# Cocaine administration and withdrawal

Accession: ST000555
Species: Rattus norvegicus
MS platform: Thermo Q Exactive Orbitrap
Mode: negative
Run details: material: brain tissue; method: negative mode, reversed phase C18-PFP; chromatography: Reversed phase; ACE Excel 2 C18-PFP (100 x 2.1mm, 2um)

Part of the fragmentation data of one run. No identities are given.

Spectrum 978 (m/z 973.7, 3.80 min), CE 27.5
Peak | m/e | Abund
1 | 657.3 | 3.0
2 | 714.5 | 23.1
3 | 715.4 | 5.8
4 | 728.4 | 9.3
5 | 729.4 | 4.3
6 | 741.2 | 5.4
7 | 742.1 | 2.8
8 | 743.1 | 8.0
9 | 750.2 | 99.2
10 | 751.1 | 14.0
11 | 769.7 | 10.9
12 | 777.5 | 6.9
13 | 778.7 | 100.0
14 | 779.5 | 16.0
15 | 827.2 | 12.0
16 | 835.8 | 6.8
17 | 836.8 | 8.1
18 | 845.6 | 3.4
19 | 873.7 | 20.3
20 | 874.5 | 5.4
21 | 896.3 | 8.6
22 | 909.5 | 3.2
23 | 942.7 | 5.4
24 | 955.3 | 3.4
25 | 956.3 | 8.6
26 | 957.1 | 4.6
27 | 964.5 | 5.3
28 | 965.5 | 3.1

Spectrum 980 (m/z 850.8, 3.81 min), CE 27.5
Peak | m/e | Abund
1 | 371.0 | 7.5
2 | 375.1 | 10.5
3 | 471.2 | 4.5
4 | 482.4 | 20.7
5 | 591.6 | 7.9
6 | 604.7 | 4.9
7 | 618.0 | 5.1
8 | 620.1 | 17.0
9 | 621.4 | 5.0
10 | 627.1 | 100.0
11 | 627.9 | 12.3
12 | 646.4 | 14.9
13 | 655.4 | 56.5
14 | 656.1 | 55.1
15 | 704.4 | 5.2
16 | 713.0 | 33.2
17 | 714.2 | 8.5
18 | 734.9 | 4.7
19 | 750.5 | 12.1
20 | 751.5 | 10.1
21 | 767.4 | 4.5
22 | 805.3 | 5.5
23 | 806.4 | 8.4
24 | 819.7 | 19.4
25 | 828.5 | 5.3
26 | 832.2 | 4.4
27 | 833.2 | 17.7
28 | 841.7 | 42.4

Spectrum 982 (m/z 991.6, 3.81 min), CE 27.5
Peak | m/e | Abund
1 | 732.1 | 4.8
2 | 733.1 | 4.3
3 | 741.5 | 8.3
4 | 754.0 | 6.8
5 | 760.5 | 17.0
6 | 764.3 | 5.6
7 | 767.6 | 37.1
8 | 768.8 | 4.8
9 | 795.0 | 6.9
10 | 795.9 | 34.4
11 | 796.6 | 36.7
12 | 844.7 | 17.7
13 | 853.4 | 92.7
14 | 854.1 | 100.0
15 | 855.0 | 15.6
16 | 858.0 | 3.9
17 | 878.3 | 8.7
18 | 891.1 | 7.6
19 | 927.9 | 3.3
20 | 946.7 | 5.4
21 | 947.5 | 3.5
22 | 953.3 | 6.5
23 | 955.8 | 12.8
24 | 960.5 | 6.0
25 | 972.6 | 7.5
26 | 974.9 | 8.6
27 | 975.7 | 3.5
28 | 982.2 | 7.9

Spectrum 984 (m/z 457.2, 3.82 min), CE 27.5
Peak | m/e | Abund
1 | 311.2 | 5.4
2 | 313.2 | 19.1
3 | 314.2 | 4.1
4 | 343.2 | 21.5
5 | 345.2 | 100.0
6 | 346.3 | 23.8
7 | 375.1 | 59.2
8 | 376.3 | 18.1
9 | 377.2 | 85.6
10 | 378.3 | 21.3

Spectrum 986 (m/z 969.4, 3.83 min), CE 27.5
Peak | m/e | Abund
1 | 648.4 | 5.6
2 | 710.2 | 23.2
3 | 711.1 | 4.0
4 | 719.2 | 19.8
5 | 720.3 | 7.8
6 | 732.0 | 2.9
7 | 736.4 | 5.6
8 | 738.7 | 18.3
9 | 745.8 | 100.0
10 | 747.1 | 2.9
11 | 765.2 | 14.8
12 | 766.1 | 3.8
13 | 773.3 | 28.6
14 | 774.3 | 92.7
15 | 775.1 | 21.9
16 | 822.7 | 11.5
17 | 831.6 | 10.5
18 | 869.2 | 20.7
19 | 876.3 | 5.9
20 | 895.9 | 3.1
21 | 904.6 | 2.9
22 | 925.4 | 2.9
23 | 932.0 | 5.1
24 | 938.2 | 4.6
25 | 951.3 | 16.4
26 | 952.1 | 5.5
27 | 960.0 | 10.8
28 | 960.7 | 6.1

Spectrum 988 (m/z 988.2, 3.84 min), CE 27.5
Peak | m/e | Abund
1 | 728.8 | 26.8
2 | 729.6 | 6.1
3 | 755.7 | 2.7
4 | 756.5 | 14.1
5 | 757.3 | 15.0
6 | 758.1 | 4.3
7 | 764.2 | 95.6
8 | 765.1 | 24.7
9 | 783.1 | 4.9
10 | 783.9 | 3.7
11 | 791.9 | 33.9
12 | 792.7 | 100.0
13 | 793.6 | 28.4
14 | 841.1 | 8.4
15 | 842.1 | 3.1
16 | 850.3 | 15.1
17 | 851.3 | 6.5
18 | 871.5 | 2.2
19 | 887.8 | 21.9
20 | 888.8 | 6.6
21 | 895.0 | 2.8
22 | 910.2 | 6.8
23 | 923.2 | 3.8
24 | 957.2 | 2.8
25 | 966.9 | 2.4
26 | 970.2 | 14.0
27 | 978.5 | 11.6
28 | 979.2 | 7.0

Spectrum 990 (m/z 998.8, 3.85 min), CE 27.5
Peak | m/e | Abund
1 | 671.4 | 4.1
2 | 684.0 | 2.9
3 | 732.8 | 4.5
4 | 739.6 | 18.6
5 | 756.5 | 8.2
6 | 761.2 | 9.4
7 | 768.1 | 15.3
8 | 769.0 | 3.3
9 | 775.2 | 95.5
10 | 776.1 | 14.2
11 | 778.4 | 13.6
12 | 779.4 | 6.7
13 | 795.0 | 3.7
14 | 802.6 | 15.4
15 | 803.7 | 100.0
16 | 804.5 | 26.0
17 | 852.2 | 13.2
18 | 853.0 | 3.0
19 | 861.2 | 25.6
20 | 862.0 | 13.2
21 | 862.7 | 4.3
22 | 898.7 | 11.2
23 | 899.8 | 4.3
24 | 967.3 | 3.2
25 | 968.9 | 6.4
26 | 976.9 | 5.3
27 | 977.9 | 16.9
28 | 989.8 | 5.8

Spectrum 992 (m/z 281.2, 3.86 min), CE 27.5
Peak | m/e | Abund
1 | 182.1 | 3.7
2 | 207.1 | 2.2
3 | 219.2 | 13.0
4 | 224.0 | 100.0
5 | 225.1 | 9.9
6 | 237.1 | 4.0
7 | 263.1 | 22.6
8 | 264.2 | 5.6

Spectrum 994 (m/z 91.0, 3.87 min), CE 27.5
Peak | m/e | Abund
1 | 59.1 | 2.9
2 | 70.9 | 6.9
3 | 88.9 | 2.6
4 | 91.0 | 100.0

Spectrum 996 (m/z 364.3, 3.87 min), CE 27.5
Peak | m/e | Abund
1 | 127.0 | 83.7
2 | 128.0 | 5.4
3 | 154.1 | 4.9
4 | 235.1 | 100.0
5 | 236.2 | 11.8
6 | 256.2 | 19.7
7 | 257.2 | 4.9
8 | 273.1 | 8.7
9 | 274.2 | 5.5
10 | 288.2 | 34.3
11 | 289.1 | 16.5
12 | 290.0 | 3.6
13 | 299.9 | 9.1
14 | 301.3 | 4.3
15 | 305.0 | 7.8
16 | 306.1 | 4.1
17 | 314.1 | 9.8
18 | 317.2 | 4.1
19 | 319.2 | 5.1
20 | 320.1 | 19.0
21 | 321.2 | 5.3
22 | 331.3 | 7.1
23 | 332.1 | 74.7
24 | 333.3 | 11.6
25 | 345.0 | 4.6
26 | 346.2 | 5.8
27 | 349.1 | 27.5
28 | 350.2 | 5.9

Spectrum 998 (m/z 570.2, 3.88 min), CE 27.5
Peak | m/e | Abund
1 | 344.3 | 2.4
2 | 375.7 | 5.0
3 | 376.3 | 38.0
4 | 377.2 | 8.8
5 | 388.2 | 5.2
6 | 390.2 | 2.6
7 | 408.2 | 100.0
8 | 409.3 | 16.2
9 | 432.1 | 2.2
10 | 538.3 | 7.1
11 | 539.3 | 2.7
12 | 552.3 | 4.2

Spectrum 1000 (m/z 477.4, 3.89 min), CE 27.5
Peak | m/e | Abund
1 | 233.3 | 3.2
2 | 343.3 | 2.6
3 | 391.3 | 100.0
4 | 392.4 | 21.0
5 | 415.3 | 65.3
6 | 416.3 | 19.9
7 | 433.2 | 3.3
8 | 459.4 | 46.8
9 | 460.3 | 12.2
